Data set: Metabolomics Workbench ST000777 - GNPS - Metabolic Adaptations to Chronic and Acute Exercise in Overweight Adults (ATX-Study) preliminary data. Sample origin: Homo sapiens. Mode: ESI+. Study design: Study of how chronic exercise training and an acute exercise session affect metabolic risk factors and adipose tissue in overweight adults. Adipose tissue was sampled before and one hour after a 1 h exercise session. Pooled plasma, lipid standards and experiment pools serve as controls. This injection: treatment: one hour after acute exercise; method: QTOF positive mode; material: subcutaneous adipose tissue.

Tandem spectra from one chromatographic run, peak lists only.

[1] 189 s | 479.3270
质荷比 | 相对强度
:-: | :-:
59.0627 | 19
59.0688 | 3
282.0591 | 12
419.2209 | 18
479.3226 | 100

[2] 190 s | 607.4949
质荷比 | 相对强度
:-: | :-:
323.2259 | 100
487.1946 | 7
607.4927 | 90

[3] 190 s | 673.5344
质荷比 | 相对强度
:-: | :-:
315.2273 | 4
329.2428 | 100
367.2818 | 15
389.2591 | 7
673.5361 | 63

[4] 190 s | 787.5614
质荷比 | 相对强度
:-: | :-:
309.2109 | 20
367.2829 | 3
383.2487 | 8
443.2646 | 100
635.4868 | 8
653.4982 | 11
727.5312 | 27
787.5568 | 89

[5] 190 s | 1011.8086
质荷比 | 相对强度
:-: | :-:
309.2116 | 6
667.5182 | 100
727.5368 | 13
1011.8114 | 87

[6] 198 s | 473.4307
质荷比 | 相对强度
:-: | :-:
88.1133 | 73
165.0924 | 3
316.1832 | 8
413.2675 | 37
414.2680 | 2
428.3159 | 4
473.4330 | 100

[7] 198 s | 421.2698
质荷比 | 相对强度
:-: | :-:
95.0911 | 2
113.0035 | 14
169.0251 | 56
253.2520 | 6
257.0030 | 26
300.9844 | 5
338.1680 | 4
338.9646 | 4
379.2430 | 4
421.2755 | 100

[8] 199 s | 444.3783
质荷比 | 相对强度
:-: | :-:
59.0630 | 30
102.1286 | 3
165.0937 | 2
177.1083 | 8
277.2137 | 8
309.2004 | 4
315.1809 | 13
315.1993 | 2
323.2296 | 15
324.2296 | 6
427.2921 | 7
427.3117 | 9
427.3300 | 7
444.3771 | 100

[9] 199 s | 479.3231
质荷比 | 相对强度
:-: | :-:
59.0622 | 12
88.1137 | 64
89.1193 | 17
479.3278 | 100

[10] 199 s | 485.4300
质荷比 | 相对强度
:-: | :-:
83.0878 | 5
100.1144 | 40
172.9777 | 4
441.2198 | 12
485.4313 | 100

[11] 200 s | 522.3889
质荷比 | 相对强度
:-: | :-:
100.1135 | 7
101.1205 | 4
102.1288 | 51
132.1399 | 24
522.3868 | 100

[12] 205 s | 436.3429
质荷比 | 相对强度
:-: | :-:
113.1336 | 2
149.0218 | 41
167.0317 | 7
252.9729 | 2
261.1475 | 5
271.9861 | 2
279.1563 | 8
315.9294 | 2
376.2561 | 2
391.2827 | 56
436.3429 | 100

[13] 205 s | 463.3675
质荷比 | 相对强度
:-: | :-:
73.0501 | 1
88.1113 | 6
238.9285 | 1
280.9632 | 1
325.9866 | 4
342.0181 | 12
385.3478 | 3
445.1995 | 10
445.3509 | 5
445.3713 | 12
446.1079 | 9
446.1350 | 16
463.3668 | 100

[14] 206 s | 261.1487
质荷比 | 相对强度
:-: | :-:
98.9785 | 56
99.9808 | 22
160.0378 | 57
261.1470 | 100

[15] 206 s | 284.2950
质荷比 | 相对强度
:-: | :-:
73.0317 | 9
88.1154 | 6
89.0611 | 10
133.0872 | 8
141.1018 | 1
151.0946 | 2
177.1162 | 5
193.9786 | 2
198.1535 | 1
225.1137 | 1
239.1496 | 32
267.1444 | 30
284.2926 | 100

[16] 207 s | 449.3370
质荷比 | 相对强度
:-: | :-:
59.0623 | 38
449.3348 | 100

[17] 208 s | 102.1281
质荷比 | 相对强度
:-: | :-:
58.0669 | 1
60.0473 | 30
60.0843 | 21
74.0977 | 1
102.1297 | 100

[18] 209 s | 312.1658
质荷比 | 相对强度
:-: | :-:
73.0320 | 10
89.0614 | 6
133.0888 | 17
177.1117 | 10
183.1014 | 34
239.1440 | 39
267.1443 | 15
295.1364 | 7
295.1945 | 3
312.1664 | 100

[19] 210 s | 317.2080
质荷比 | 相对强度
:-: | :-:
98.9751 | 17
152.9301 | 4
154.9362 | 10
196.9250 | 5
214.9190 | 4
214.9480 | 4
256.8694 | 5
256.9655 | 100
256.9983 | 5
317.2047 | 68

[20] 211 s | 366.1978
质荷比 | 相对强度
:-: | :-:
88.1146 | 48
194.9213 | 7
201.0488 | 14
259.9115 | 11
279.0929 | 100
283.1807 | 6
305.9247 | 12
331.9588 | 3

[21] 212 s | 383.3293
质荷比 | 相对强度
:-: | :-:
81.0716 | 3
88.1136 | 4
98.9772 | 2
112.9178 | 3
130.9332 | 7
172.9791 | 11
174.9206 | 2
218.9405 | 3
256.9663 | 3
262.9021 | 3
262.9306 | 3
271.1503 | 6
278.9723 | 4
322.9863 | 15
323.0713 | 2
323.2236 | 14
324.2267 | 2
383.3298 | 100

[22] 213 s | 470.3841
质荷比 | 相对强度
:-: | :-:
88.1114 | 43
88.1186 | 6
89.0586 | 12
100.1154 | 35
435.2781 | 41
453.3373 | 56
470.3880 | 100

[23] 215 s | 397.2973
质荷比 | 相对强度
:-: | :-:
59.0611 | 45
88.1135 | 66
155.0328 | 68
173.0389 | 65
216.9502 | 9
232.9646 | 23
256.9645 | 30
274.9500 | 33
277.0029 | 25
285.1593 | 100
290.9949 | 25
336.9763 | 27
337.0496 | 27
338.9738 | 36

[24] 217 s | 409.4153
质荷比 | 相对强度
:-: | :-:
71.0879 | 4
113.1328 | 5
149.0230 | 100
150.0263 | 51
167.0337 | 14
168.0359 | 9
262.1473 | 4
279.1557 | 6
280.1622 | 11
392.2855 | 81

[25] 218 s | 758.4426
质荷比 | 相对强度
:-: | :-:
88.1133 | 8
184.0742 | 2
207.0321 | 1
221.0766 | 1
221.0863 | 1
281.0518 | 7
341.0167 | 1
355.0624 | 1
367.1866 | 1
414.2646 | 1
429.0839 | 1
503.1039 | 5
634.1271 | 1
671.3499 | 1
675.2044 | 2
758.4446 | 100

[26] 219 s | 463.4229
质荷比 | 相对强度
:-: | :-:
59.0639 | 1
88.1130 | 5
123.1138 | 3
169.0199 | 1
223.0591 | 1
298.9303 | 1
341.0180 | 2
342.0224 | 4
380.1916 | 2
385.1208 | 1
390.3415 | 6
403.2841 | 2
405.2195 | 1
430.0856 | 5
446.0961 | 1
446.1181 | 5
446.1408 | 1
463.4255 | 100

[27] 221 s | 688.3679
质荷比 | 相对强度
:-: | :-:
105.0697 | 7
219.0939 | 3
253.1133 | 5
285.1675 | 10
395.1933 | 3
411.2009 | 3
431.2314 | 26
483.1750 | 6
503.3158 | 6
511.2503 | 4
549.2769 | 6
551.2819 | 68
568.0956 | 5
628.1476 | 7
628.2623 | 2
644.1433 | 2
671.3389 | 53
688.3661 | 100

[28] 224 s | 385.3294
质荷比 | 相对强度
:-: | :-:
57.0778 | 7
59.0631 | 16
73.0298 | 13
88.1146 | 14
121.0659 | 12
122.0665 | 10
139.0757 | 5
227.1238 | 13
228.1369 | 10
255.1206 | 53
256.1233 | 78
264.9494 | 6
264.9672 | 7
280.9831 | 40
324.9517 | 8
324.9695 | 27
350.0179 | 8
385.3351 | 100

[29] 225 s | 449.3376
质荷比 | 相对强度
:-: | :-:
59.0633 | 36
344.9507 | 2
449.3377 | 100

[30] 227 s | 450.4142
质荷比 | 相对强度
:-: | :-:
59.0631 | 100
60.0671 | 24
60.0826 | 15
149.0245 | 8
151.1014 | 4
266.9944 | 18
267.0287 | 4
267.0431 | 17
283.0366 | 4
341.0566 | 46
343.0725 | 13
347.3049 | 18
347.3252 | 9
365.0997 | 6
391.2842 | 17
391.3063 | 7
433.3852 | 8
450.4201 | 11

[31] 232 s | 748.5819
质荷比 | 相对强度
:-: | :-:
184.0728 | 8
341.0977 | 26
358.2090 | 4
358.3051 | 28
413.2634 | 100
748.5725 | 15

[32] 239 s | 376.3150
质荷比 | 相对强度
:-: | :-:
88.1178 | 12
255.9703 | 7
256.9603 | 25
341.3071 | 17
376.3153 | 100

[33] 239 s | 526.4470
质荷比 | 相对强度
:-: | :-:
88.1140 | 24
526.4491 | 100

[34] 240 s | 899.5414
质荷比 | 相对强度
:-: | :-:
885.3953 | 24
887.3731 | 7
890.3755 | 5
891.3687 | 100
891.4110 | 7
892.3223 | 9
892.3940 | 11

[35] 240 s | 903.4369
质荷比 | 相对强度
:-: | :-:
767.2877 | 3
768.2919 | 8
808.3236 | 7
885.3658 | 12
886.3666 | 100
887.3713 | 11

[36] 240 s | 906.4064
质荷比 | 相对强度
:-: | :-:
771.3018 | 5
811.3320 | 6
885.3619 | 8
886.3637 | 13
887.3707 | 17
888.3734 | 18
889.3786 | 100

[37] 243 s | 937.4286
质荷比 | 相对强度
:-: | :-:
689.2450 | 3
729.2740 | 4
767.2830 | 7
807.3247 | 5
885.3673 | 100
886.3684 | 15
902.3913 | 18
937.4246 | 6

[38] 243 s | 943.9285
质荷比 | 相对强度
:-: | :-:
59.0632 | 13
767.2961 | 7
808.3121 | 4
885.3656 | 100
886.3680 | 57
887.3724 | 12
902.3879 | 8
903.3842 | 5
904.3400 | 8
904.8386 | 19
905.3387 | 70
905.8411 | 6
935.3541 | 3
943.9387 | 5

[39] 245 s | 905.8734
质荷比 | 相对强度
:-: | :-:
769.2928 | 3
770.2990 | 5
810.3263 | 5
885.3622 | 13
886.3688 | 19
887.3725 | 9
888.3733 | 100
889.3777 | 5
905.8713 | 11

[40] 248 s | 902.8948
质荷比 | 相对强度
:-: | :-:
689.2368 | 4
767.2869 | 8
807.3217 | 6
885.3652 | 100
886.3677 | 39

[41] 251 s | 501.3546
质荷比 | 相对强度
:-: | :-:
88.1135 | 3
111.0917 | 2
148.0120 | 5
413.2651 | 15
501.3548 | 100

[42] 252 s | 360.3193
质荷比 | 相对强度
:-: | :-:
88.1123 | 8
105.0345 | 12
127.0404 | 4
145.0489 | 4
163.0747 | 100
174.9736 | 3
240.9874 | 7
277.0865 | 3
283.2620 | 3
325.1138 | 6
325.1733 | 4
343.0993 | 9
343.1497 | 28
343.2043 | 4
360.3225 | 85

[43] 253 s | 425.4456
质荷比 | 相对强度
:-: | :-:
59.0638 | 34
88.1134 | 100
102.1255 | 8
133.0818 | 9
149.0197 | 14
155.0712 | 11
172.9767 | 11
239.1513 | 28
240.1438 | 13
240.1524 | 14
327.2918 | 11
338.2098 | 17
338.3318 | 7
338.3513 | 9
365.0850 | 15
407.2423 | 10
407.3876 | 10
408.3374 | 19

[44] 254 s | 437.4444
质荷比 | 相对强度
:-: | :-:
88.1130 | 26
114.1400 | 6
149.0243 | 100
150.0282 | 43
167.0373 | 14
214.9523 | 7
256.9648 | 44
262.1498 | 10
280.1678 | 14
317.0152 | 8
317.0359 | 6
338.3272 | 8
354.1735 | 10
377.1948 | 6
377.3250 | 9
391.2877 | 14
392.2874 | 92
437.4449 | 41

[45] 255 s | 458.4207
质荷比 | 相对强度
:-: | :-:
88.1154 | 30
89.1184 | 8
173.0407 | 25
232.9250 | 9
241.0064 | 18
286.1686 | 77
312.0208 | 10
324.2234 | 8
353.9737 | 8
360.9524 | 6
398.2948 | 100
398.3196 | 12
423.3821 | 15
441.2828 | 9
441.3184 | 9
441.3525 | 6
441.3836 | 9
458.4198 | 50

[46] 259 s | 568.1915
质荷比 | 相对强度
:-: | :-:
73.0481 | 3
147.0629 | 2
207.0330 | 9
223.0648 | 11
237.0789 | 40
266.9982 | 17
281.0492 | 70
297.0882 | 5
326.9601 | 5
341.0175 | 8
355.0691 | 62
371.1006 | 66
415.0254 | 4
415.0400 | 5
503.1095 | 21
519.1383 | 64
568.1877 | 100

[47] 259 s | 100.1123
质荷比 | 相对强度
:-: | :-:
53.0531 | 4
55.0567 | 100
58.0689 | 3
83.0872 | 77
100.1137 | 82

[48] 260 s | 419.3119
质荷比 | 相对强度
:-: | :-:
71.0843 | 28
127.1479 | 12
149.0251 | 100
245.8935 | 68

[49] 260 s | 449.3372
质荷比 | 相对强度
:-: | :-:
59.0624 | 35
196.9217 | 2
449.3378 | 100

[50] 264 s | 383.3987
质荷比 | 相对强度
:-: | :-:
59.0625 | 8
81.0696 | 7
88.1135 | 32
121.0649 | 7
130.9307 | 5
165.0912 | 13
197.1257 | 5
218.9476 | 5
271.1542 | 35
282.1463 | 6
282.1807 | 9
322.9921 | 44
323.2252 | 27
323.2454 | 5
324.2028 | 5
325.2850 | 8
365.3080 | 5
383.3955 | 100

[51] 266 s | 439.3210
质荷比 | 相对强度
:-: | :-:
81.0714 | 4
95.0851 | 1
100.1159 | 2
101.1172 | 2
102.0925 | 3
102.1291 | 22
214.9538 | 10
257.0039 | 2
258.9592 | 3
274.9372 | 5
297.1705 | 3
318.9687 | 5
335.0226 | 4
376.2947 | 8
378.9511 | 2
439.3168 | 100

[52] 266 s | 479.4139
质荷比 | 相对强度
:-: | :-:
88.1128 | 100
89.1163 | 20

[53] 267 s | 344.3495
质荷比 | 相对强度
:-: | :-:
88.1170 | 1
89.0602 | 1
98.9852 | 7
152.0658 | 1
174.9929 | 5
215.0248 | 2
250.9984 | 5
327.0056 | 12
327.0761 | 31
327.2001 | 5
344.3495 | 100

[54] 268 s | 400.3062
质荷比 | 相对强度
:-: | :-:
74.1001 | 3
88.1141 | 21
89.0595 | 4
133.0895 | 3
165.0897 | 14
209.1197 | 10
271.1541 | 76
327.2046 | 32
355.2024 | 12
383.2762 | 100
400.3066 | 98

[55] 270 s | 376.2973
质荷比 | 相对强度
:-: | :-:
256.9647 | 32
293.1715 | 2
376.2961 | 100

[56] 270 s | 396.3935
质荷比 | 相对强度
:-: | :-:
59.0628 | 100
396.3919 | 100

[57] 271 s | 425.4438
质荷比 | 相对强度
:-: | :-:
88.0755 | 7
88.1137 | 100
425.4482 | 41

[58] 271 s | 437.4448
质荷比 | 相对强度
:-: | :-:
83.0884 | 5
88.1167 | 9
100.1123 | 85
127.0896 | 4
149.0241 | 16
150.0251 | 10
256.9648 | 11
280.1604 | 6
375.2714 | 28
376.2874 | 12
377.2908 | 87
392.2946 | 49
420.3189 | 7
437.4460 | 100

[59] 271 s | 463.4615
质荷比 | 相对强度
:-: | :-:
88.1145 | 6
100.1126 | 3
164.9926 | 9
165.9867 | 3
179.0029 | 6
180.0034 | 6
248.0591 | 7
262.0684 | 4
297.0740 | 6
342.0140 | 3
364.3523 | 12
428.2511 | 100
430.0847 | 3
445.3596 | 4
463.4646 | 57

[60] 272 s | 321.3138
质荷比 | 相对强度
:-: | :-:
98.9776 | 28
200.9715 | 100
238.1501 | 44
303.3049 | 98

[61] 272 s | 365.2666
质荷比 | 相对强度
:-: | :-:
150.0641 | 3
156.9617 | 4
282.1567 | 4
283.2852 | 2
321.2360 | 4
365.2662 | 100

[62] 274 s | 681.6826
质荷比 | 相对强度
:-: | :-:
343.3508 | 11
344.3500 | 100
664.4414 | 11
681.6809 | 14

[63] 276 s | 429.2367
质荷比 | 相对强度
:-: | :-:
220.9622 | 3
264.9634 | 2
266.9383 | 2
271.1539 | 12
272.1684 | 2
281.0175 | 3
300.1502 | 2
306.9390 | 4
308.8336 | 4
308.9862 | 3
324.9247 | 2
368.8537 | 2
384.2832 | 2
429.2386 | 100

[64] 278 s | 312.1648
质荷比 | 相对强度
:-: | :-:
73.0286 | 6
73.0333 | 9
89.0650 | 3
161.0855 | 27
183.0999 | 24
239.1521 | 100
267.1365 | 58
312.1630 | 94

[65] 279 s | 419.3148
质荷比 | 相对强度
:-: | :-:
57.0733 | 5
71.0876 | 14
85.1038 | 4
127.1499 | 10
149.0247 | 29
238.9152 | 5
275.1609 | 7
293.1765 | 12
419.3193 | 100

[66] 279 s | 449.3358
质荷比 | 相对强度
:-: | :-:
59.0620 | 37
128.9524 | 2
449.3364 | 100

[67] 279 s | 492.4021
质荷比 | 相对强度
:-: | :-:
88.1136 | 4
100.1136 | 4
101.1188 | 5
102.1296 | 100
123.1160 | 4
251.0491 | 5
307.1157 | 4
363.1734 | 10
419.2304 | 9
419.3701 | 19
475.2923 | 15
492.4027 | 78

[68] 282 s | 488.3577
质荷比 | 相对强度
:-: | :-:
121.0690 | 2
133.0806 | 7
165.0984 | 5
209.1177 | 7
275.1167 | 3
277.2138 | 13
359.2043 | 31
365.8901 | 8
471.3349 | 54
488.3587 | 100

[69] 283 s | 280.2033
质荷比 | 相对强度
:-: | :-:
98.9765 | 100
99.9766 | 10
149.0180 | 31
150.0275 | 55
158.9962 | 54
159.0327 | 38
159.9096 | 8
159.9991 | 33
160.0380 | 50
179.0774 | 4
201.0521 | 28
220.0584 | 34
220.0934 | 49
238.1584 | 10

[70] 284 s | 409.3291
质荷比 | 相对强度
:-: | :-:
149.0226 | 100
150.0250 | 50
167.0309 | 9
261.1423 | 8
279.1612 | 18
280.1671 | 12
392.2800 | 62
392.3023 | 9
409.3331 | 36

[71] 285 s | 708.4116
质荷比 | 相对强度
:-: | :-:
88.1130 | 15
569.2664 | 7
708.4119 | 100

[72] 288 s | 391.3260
质荷比 | 相对强度
:-: | :-:
149.0235 | 100
167.0335 | 12
279.1595 | 7

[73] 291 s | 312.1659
质荷比 | 相对强度
:-: | :-:
57.0752 | 6
73.0304 | 22
89.0616 | 10
115.0802 | 3
121.0666 | 7
133.0837 | 9
165.0953 | 7
183.1033 | 52
208.9560 | 4
211.1448 | 2
239.1475 | 69
251.9502 | 2
267.1404 | 24
295.1303 | 14
295.1855 | 11
295.2155 | 13
312.1670 | 100

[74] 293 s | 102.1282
质荷比 | 相对强度
:-: | :-:
60.0476 | 34
60.0843 | 26
102.1300 | 100
